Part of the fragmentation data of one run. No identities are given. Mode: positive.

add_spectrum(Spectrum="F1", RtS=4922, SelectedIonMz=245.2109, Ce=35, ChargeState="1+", peak_mz=[70.0907, 85.9669, 120.0417, 132.8791, 160.9946, 163.0794, 174.0247, 188.8326, 199.0786, 210.1580, 217.1716, 227.2073, 228.1440], relInt=[8.9, 13.1, 58.3, 4.7, 3.3, 4.5, 7.2, 9.7, 11.9, 6.7, 90.7, 100.0, 7.1])

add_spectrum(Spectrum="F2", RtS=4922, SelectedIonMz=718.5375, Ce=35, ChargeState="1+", peak_mz=[577.5460, 578.6177], relInt=[100.0, 54.2])

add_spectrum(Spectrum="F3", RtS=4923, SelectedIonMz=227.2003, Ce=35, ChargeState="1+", peak_mz=[142.9922, 157.0476, 171.0716, 191.1903, 209.1263], relInt=[3.6, 4.0, 4.5, 28.0, 100.0])

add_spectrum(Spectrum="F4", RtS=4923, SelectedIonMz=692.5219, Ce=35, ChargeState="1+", peak_mz=[550.8244, 551.5004, 674.5200], relInt=[5.5, 100.0, 3.3])

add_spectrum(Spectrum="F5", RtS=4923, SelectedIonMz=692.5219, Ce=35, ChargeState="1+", peak_mz=[551.5754, 552.6231, 674.5998], relInt=[81.5, 100.0, 4.3])

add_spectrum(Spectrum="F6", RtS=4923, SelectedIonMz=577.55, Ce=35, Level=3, peak_mz=[172.9747, 221.1674, 233.2232, 237.3577, 239.0799, 247.4113, 265.3811, 293.4044, 303.6080, 321.4801, 339.5522, 347.7444, 503.5545, 504.3931], relInt=[15.5, 43.7, 9.3, 17.4, 62.3, 18.4, 100.0, 14.2, 15.1, 77.2, 7.7, 3.4, 35.9, 10.5])

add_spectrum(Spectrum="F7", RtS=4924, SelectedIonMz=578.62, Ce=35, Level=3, peak_mz=[191.2962, 221.3535, 239.3154, 247.0899, 248.2568, 265.3026, 266.3924, 289.2170, 295.2375, 313.2821, 321.4380, 339.2733, 472.9855, 504.1315], relInt=[10.0, 5.2, 41.7, 17.9, 4.0, 100.0, 39.5, 6.1, 3.9, 4.2, 4.4, 5.0, 3.9, 32.2])

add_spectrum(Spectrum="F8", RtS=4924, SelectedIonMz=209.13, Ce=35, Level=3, peak_mz=[124.8152, 135.0046, 137.0528, 191.2064], relInt=[3.5, 8.9, 3.2, 100.0])

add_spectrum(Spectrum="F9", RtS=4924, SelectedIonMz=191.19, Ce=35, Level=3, peak_mz=[91.1071, 94.9743, 96.9746, 106.9394, 109.0388, 120.9992, 122.9804, 135.0344, 148.9505, 161.0427, 163.0334], relInt=[4.0, 23.2, 6.8, 12.3, 30.6, 61.6, 10.3, 84.3, 100.0, 5.4, 30.2])

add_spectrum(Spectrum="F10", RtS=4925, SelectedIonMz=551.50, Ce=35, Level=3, peak_mz=[164.9825, 210.9401, 221.3185, 238.9561, 249.1303, 267.2725, 285.1566, 517.4537], relInt=[17.2, 41.5, 6.5, 100.0, 9.2, 34.7, 10.9, 4.9])

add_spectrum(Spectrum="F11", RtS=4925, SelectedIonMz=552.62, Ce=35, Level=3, peak_mz=[180.1495, 211.1175, 211.9651, 222.4512, 239.4899, 267.2011, 298.4001, 314.0673], relInt=[24.8, 14.4, 16.8, 24.0, 100.0, 41.5, 10.5, 18.6])

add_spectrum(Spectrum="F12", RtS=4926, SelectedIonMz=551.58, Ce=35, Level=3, peak_mz=[238.9357], relInt=[100.0])

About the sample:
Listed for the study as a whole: food metagenome, blank sample
Acquired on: LTQ-FT (Thermo Fisher Scientific)
Sample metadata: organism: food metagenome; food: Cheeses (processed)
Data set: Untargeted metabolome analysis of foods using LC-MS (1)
